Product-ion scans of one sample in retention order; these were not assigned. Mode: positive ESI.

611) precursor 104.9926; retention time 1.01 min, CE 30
m/z | I(rel)
103.0548 | 84
93.0100 | 34
79.8893 | 35
79.0548 | 100
59.9614 | 34
52.9527 | 33

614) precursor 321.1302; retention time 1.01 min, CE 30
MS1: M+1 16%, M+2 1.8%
m/z | I(rel)
321.1305 | 100
187.0576 | 1

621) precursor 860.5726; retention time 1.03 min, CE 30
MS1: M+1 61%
m/z | I(rel)
198.1276 | 100
181.1010 | 11
106.0654 | 4
91.0547 | 54

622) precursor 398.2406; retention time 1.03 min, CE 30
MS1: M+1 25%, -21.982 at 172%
m/z | I(rel)
398.2409 | 100
318.2994 | 1

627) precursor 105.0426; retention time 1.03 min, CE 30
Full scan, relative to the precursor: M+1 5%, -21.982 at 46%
m/z | I(rel)
103.0548 | 67
79.0548 | 100

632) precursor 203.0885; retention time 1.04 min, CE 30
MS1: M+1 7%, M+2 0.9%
m/z | I(rel)
203.0888 | 100
86.0969 | 5

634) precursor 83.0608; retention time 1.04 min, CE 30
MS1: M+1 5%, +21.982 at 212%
m/z | I(rel)
83.0609 | 100
56.0501 | 3
55.0549 | 2

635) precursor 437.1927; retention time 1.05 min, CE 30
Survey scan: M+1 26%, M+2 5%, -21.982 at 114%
m/z | I(rel)
437.1931 | 100
303.1198 | 2

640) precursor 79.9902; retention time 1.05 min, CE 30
m/z | I(rel)
63.9983 | 42
53.0392 | 100
53.0028 | 44

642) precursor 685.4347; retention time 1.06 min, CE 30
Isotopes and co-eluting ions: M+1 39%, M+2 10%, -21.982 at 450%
m/z | I(rel)
685.4348 | 100
670.4088 | 1

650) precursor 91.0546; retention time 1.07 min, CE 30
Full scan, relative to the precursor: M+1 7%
m/z | I(rel)
91.0547 | 100
65.0392 | 14

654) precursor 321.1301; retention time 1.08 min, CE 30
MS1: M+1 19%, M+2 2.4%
m/z | I(rel)
321.1305 | 100
187.0576 | 1

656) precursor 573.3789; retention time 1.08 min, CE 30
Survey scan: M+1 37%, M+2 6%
m/z | I(rel)
198.1275 | 100
181.1009 | 7
91.0546 | 27

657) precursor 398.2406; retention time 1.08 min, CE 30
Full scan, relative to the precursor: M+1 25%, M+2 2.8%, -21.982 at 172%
m/z | I(rel)
398.2408 | 100

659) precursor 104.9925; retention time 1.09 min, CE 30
m/z | I(rel)
103.0544 | 87
80.9272 | 100
79.0547 | 92
74.9860 | 82

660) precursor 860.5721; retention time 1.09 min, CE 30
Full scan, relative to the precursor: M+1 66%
m/z | I(rel)
198.1276 | 100
181.1010 | 11
106.0654 | 4
91.0547 | 52

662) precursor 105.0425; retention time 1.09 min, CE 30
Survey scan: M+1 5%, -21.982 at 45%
m/z | I(rel)
85.8977 | 61
79.0549 | 100
56.9464 | 52
53.8933 | 61

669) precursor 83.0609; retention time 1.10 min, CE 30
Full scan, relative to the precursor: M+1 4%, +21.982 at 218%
m/z | I(rel)
83.0609 | 100
56.0501 | 4
55.0549 | 2

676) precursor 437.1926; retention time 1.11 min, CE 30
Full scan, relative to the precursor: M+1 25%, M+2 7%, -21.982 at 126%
m/z | I(rel)
437.1931 | 100
303.1198 | 2

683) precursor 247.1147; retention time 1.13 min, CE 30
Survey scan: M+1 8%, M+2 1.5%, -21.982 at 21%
m/z | I(rel)
247.1150 | 100
136.0616 | 1
134.0810 | 1
86.0969 | 1

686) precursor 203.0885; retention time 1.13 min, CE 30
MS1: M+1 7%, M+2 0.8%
m/z | I(rel)
203.0888 | 100
86.0969 | 1

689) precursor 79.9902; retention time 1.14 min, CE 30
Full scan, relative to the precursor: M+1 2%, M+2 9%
m/z | I(rel)
53.0392 | 100

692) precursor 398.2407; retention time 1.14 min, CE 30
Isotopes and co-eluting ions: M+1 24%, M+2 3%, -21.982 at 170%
m/z | I(rel)
398.2411 | 100

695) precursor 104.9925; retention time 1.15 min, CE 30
m/z | I(rel)
96.9491 | 100
54.0042 | 90

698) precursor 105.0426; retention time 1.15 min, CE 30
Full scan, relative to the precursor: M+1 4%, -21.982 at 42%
m/z | I(rel)
100.3014 | 77
95.7021 | 88
86.1177 | 75
80.1267 | 100
70.8028 | 79

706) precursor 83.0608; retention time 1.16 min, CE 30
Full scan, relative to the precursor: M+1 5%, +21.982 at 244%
m/z | I(rel)
83.0609 | 100
56.0501 | 3
55.0548 | 1

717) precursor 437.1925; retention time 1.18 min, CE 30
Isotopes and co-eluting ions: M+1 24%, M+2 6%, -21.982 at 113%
m/z | I(rel)
437.1930 | 100
303.1198 | 2

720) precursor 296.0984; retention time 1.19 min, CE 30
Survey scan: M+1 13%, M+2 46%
m/z | I(rel)
296.0987 | 6
136.0618 | 100

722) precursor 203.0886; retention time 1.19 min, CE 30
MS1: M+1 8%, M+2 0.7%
m/z | I(rel)
203.0887 | 100
72.0813 | 1

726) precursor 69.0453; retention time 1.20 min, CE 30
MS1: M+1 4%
m/z | I(rel)
69.0454 | 100

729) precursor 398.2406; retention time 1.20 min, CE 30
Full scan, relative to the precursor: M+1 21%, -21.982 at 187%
m/z | I(rel)
398.2410 | 100

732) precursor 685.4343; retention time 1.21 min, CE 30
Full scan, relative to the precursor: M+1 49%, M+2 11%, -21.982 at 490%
m/z | I(rel)
685.4349 | 100
670.4139 | 1

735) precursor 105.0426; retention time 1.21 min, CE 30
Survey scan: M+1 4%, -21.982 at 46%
m/z | I(rel)
81.4451 | 90
79.4917 | 87
72.4272 | 100
66.3063 | 94
63.8453 | 97
63.5824 | 89
63.3076 | 100
60.8921 | 93

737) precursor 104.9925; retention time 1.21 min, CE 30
m/z | I(rel)
104.9925 | 34
103.0542 | 100
95.0494 | 29
79.0546 | 87
77.0390 | 30
65.0584 | 27
64.0165 | 45
61.0846 | 65
59.0690 | 32
52.9817 | 28

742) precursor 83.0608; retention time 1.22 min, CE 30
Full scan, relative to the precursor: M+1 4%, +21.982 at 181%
m/z | I(rel)
83.0609 | 100
56.0501 | 4
55.0549 | 1

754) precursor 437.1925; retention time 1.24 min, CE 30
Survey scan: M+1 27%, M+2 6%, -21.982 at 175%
m/z | I(rel)
437.1929 | 100
303.1198 | 2

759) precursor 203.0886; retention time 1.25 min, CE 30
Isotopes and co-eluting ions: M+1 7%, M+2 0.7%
m/z | I(rel)
203.0887 | 100
72.0813 | 1

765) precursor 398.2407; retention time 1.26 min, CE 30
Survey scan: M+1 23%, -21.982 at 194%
m/z | I(rel)
398.2410 | 100
318.2997 | 1

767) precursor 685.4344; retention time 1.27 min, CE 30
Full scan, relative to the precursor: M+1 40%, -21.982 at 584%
m/z | I(rel)
685.4348 | 100
670.4122 | 1

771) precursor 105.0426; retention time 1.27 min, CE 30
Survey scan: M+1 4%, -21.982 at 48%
m/z | I(rel)
79.0548 | 100
66.0364 | 75

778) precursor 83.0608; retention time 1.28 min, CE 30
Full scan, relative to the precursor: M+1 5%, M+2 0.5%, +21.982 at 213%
m/z | I(rel)
83.0609 | 100
56.0501 | 4
55.0549 | 1

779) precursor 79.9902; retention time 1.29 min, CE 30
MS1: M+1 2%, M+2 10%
m/z | I(rel)
59.9984 | 34
53.0405 | 32
53.0392 | 100

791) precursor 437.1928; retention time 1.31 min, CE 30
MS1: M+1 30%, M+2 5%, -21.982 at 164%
m/z | I(rel)
437.1928 | 100
303.1198 | 3

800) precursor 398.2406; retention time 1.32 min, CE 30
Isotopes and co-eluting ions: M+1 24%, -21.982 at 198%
m/z | I(rel)
398.2411 | 100
318.2994 | 1

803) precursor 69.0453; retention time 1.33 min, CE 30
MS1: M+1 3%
m/z | I(rel)
69.0454 | 100

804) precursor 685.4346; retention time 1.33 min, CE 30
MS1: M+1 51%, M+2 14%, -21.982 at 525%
m/z | I(rel)
685.4349 | 100
670.4106 | 1

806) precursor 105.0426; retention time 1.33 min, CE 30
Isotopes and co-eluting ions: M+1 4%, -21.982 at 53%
m/z | I(rel)
102.9263 | 100
52.0355 | 97

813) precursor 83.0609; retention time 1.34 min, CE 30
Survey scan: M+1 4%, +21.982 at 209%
m/z | I(rel)
83.0609 | 100
56.0502 | 5
55.0549 | 1

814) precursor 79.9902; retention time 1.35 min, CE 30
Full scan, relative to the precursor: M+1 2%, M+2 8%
m/z | I(rel)
53.0392 | 100

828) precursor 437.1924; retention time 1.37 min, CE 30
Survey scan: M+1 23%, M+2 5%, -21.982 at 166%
m/z | I(rel)
437.1929 | 100
303.1197 | 2

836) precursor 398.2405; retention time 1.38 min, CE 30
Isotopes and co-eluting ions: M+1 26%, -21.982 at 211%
m/z | I(rel)
398.2411 | 100
318.2990 | 1

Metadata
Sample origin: Mus musculus
Instrument: Thermo Q Exactive HF-X Orbitrap
Material: Liver
Treatment: fed (control)
Method: HILIC positive mode
Genotype: wild type
Extract: acetonitrile/methanol/water 4/4/2
Sample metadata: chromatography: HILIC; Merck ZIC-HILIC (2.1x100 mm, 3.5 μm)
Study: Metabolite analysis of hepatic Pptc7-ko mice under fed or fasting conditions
